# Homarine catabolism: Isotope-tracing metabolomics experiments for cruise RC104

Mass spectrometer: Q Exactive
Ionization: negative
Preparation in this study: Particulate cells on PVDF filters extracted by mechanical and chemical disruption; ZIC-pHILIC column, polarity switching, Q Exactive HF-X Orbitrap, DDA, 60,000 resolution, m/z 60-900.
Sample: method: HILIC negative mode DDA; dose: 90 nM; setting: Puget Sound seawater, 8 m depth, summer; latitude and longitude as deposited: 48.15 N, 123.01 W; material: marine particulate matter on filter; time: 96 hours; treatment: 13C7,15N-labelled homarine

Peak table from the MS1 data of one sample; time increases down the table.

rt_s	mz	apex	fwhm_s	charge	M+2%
769	141.000	7.3e4	84	-	-
769	212.131	3.4e4	36	-	-
769	302.533	1.7e4	19	-	-
769	92.974	1.6e4	126	-	-
769	94.956	1.4e4	8	-	-
770	606.074	4.0e4	25	-	-
770	150.958	3.4e4	30	-	-
770	146.035	1.8e4	19	-	-
771	133.032	6.3e4	24	-	-
771	230.000	2.3e4	29	-	-
771	174.007	2.2e4	21	-	-
771	61.036	2.0e4	17	-	-
773	147.029	9.9e4	49	-	-
773	211.001	1.7e4	19	-	-
773	417.150	1.7e4	13	-	-
773	184.993	1.6e4	23	-	-
774	306.049	3.4e4	17	-	-
774	61.998	2.7e4	6	-	-
774	133.026	2.0e4	28	-	-
774	61.043	1.6e4	13	-	-
774	266.944	1.5e4	29	-	-
774	117.091	1.3e4	122	-	-
775	114.018	3.6e4	36	-	-
775	144.974	3.4e4	113	-	-
775	192.975	2.9e4	37	-	-
775	207.955	2.4e4	25	-	-
775	258.038	2.1e4	24	-	-
775	275.125	2.0e4	17	-	-
775	212.026	1.9e4	56	-	-
775	112.984	1.8e4	104	-	-
776	96.976	5.5e4	25	-	-
776	157.051	4.1e4	6	-	-
776	121.039	3.1e4	19	-	-
776	205.035	2.6e4	26	-	-
776	198.078	2.4e4	15	-	-
776	90.008	2.2e4	22	-	-
776	118.003	1.6e4	54	-	-
776	127.050	1.6e4	26	-	-
776	146.965	1.4e4	29	-	-
777	212.094	9.7e4	9	-	-
777	168.990	1.3e4	38	-	-
779	133.032	3.9e4	8	-	-
779	137.034	2.7e4	18	-	-
779	437.115	2.7e4	9	-	-
779	135.055	1.8e4	16	-	-
779	215.082	1.7e4	70	-	-
779	139.050	1.4e4	34	-	-
780	199.019	7.1e4	18	-	-
780	293.176	2.1e4	88	-	-
780	177.039	1.7e4	34	-	-
780	118.021	1.5e4	22	-	-
781	192.988	2.5e4	25	-	-
781	250.966	2.1e4	45	-	-
783	212.236	2.7e4	19	-	-
783	400.049	1.8e4	20	-	-
783	276.988	1.5e4	22	-	-
785	210.986	5.9e4	40	-	-
785	136.862	1.4e4	81	-	-
786	107.024	3.9e4	13	-	-
786	226.963	2.3e4	42	-	-
788	61.115	8.0e4	17	-	-
788	130.050	1.6e4	26	-	-
789	421.075	2.8e4	20	-	-
790	323.028	6.1e4	35	-	-
790	212.122	1.7e4	45	-	-
791	122.035	5.6e4	9	-	-
791	118.040	5.1e4	9	-	-
791	157.051	4.3e4	10	-	-
791	270.065	1.7e4	69	-	-
791	112.998	1.4e4	60	-	-
793	116.024	2.1e4	44	-	-
793	133.039	1.8e4	26	-	-
793	186.025	1.4e4	17	-	-
793	116.070	1.4e4	34	-	-
794	355.028	2.0e4	15	-	-
794	301.163	1.8e4	27	-	-
794	362.050	1.7e4	25	-	-
794	92.966	1.6e4	62	-	-
794	216.076	1.5e4	24	-	-
795	334.062	2.0e4	18	-	-
795	138.030	1.5e4	47	-	-
795	222.914	1.5e4	47	-	-
797	322.044	4.0e4	32	-	-
798	212.026	1.8e4	31	-	-
798	202.119	1.8e4	13	-	-
798	158.955	1.7e4	16	-	-
798	259.141	1.5e4	13	-	-
799	99.019	3.5e4	46	-	-
800	103.002	1.1e5	41	-	-
800	61.017	9.1e4	13	-	-
802	121.028	6.1e4	19	-	-
802	211.279	4.0e4	18	-	-
802	229.011	3.8e4	41	-	-
803	61.115	8.1e4	19	-	-
803	173.015	2.2e4	9	-	-
803	82.005	2.1e4	23	-	-
803	179.991	2.1e4	39	-	-
803	245.913	1.3e4	24	-	-
805	115.002	7.7e4	34	-	-
805	76.969	7.3e4	73	-	-
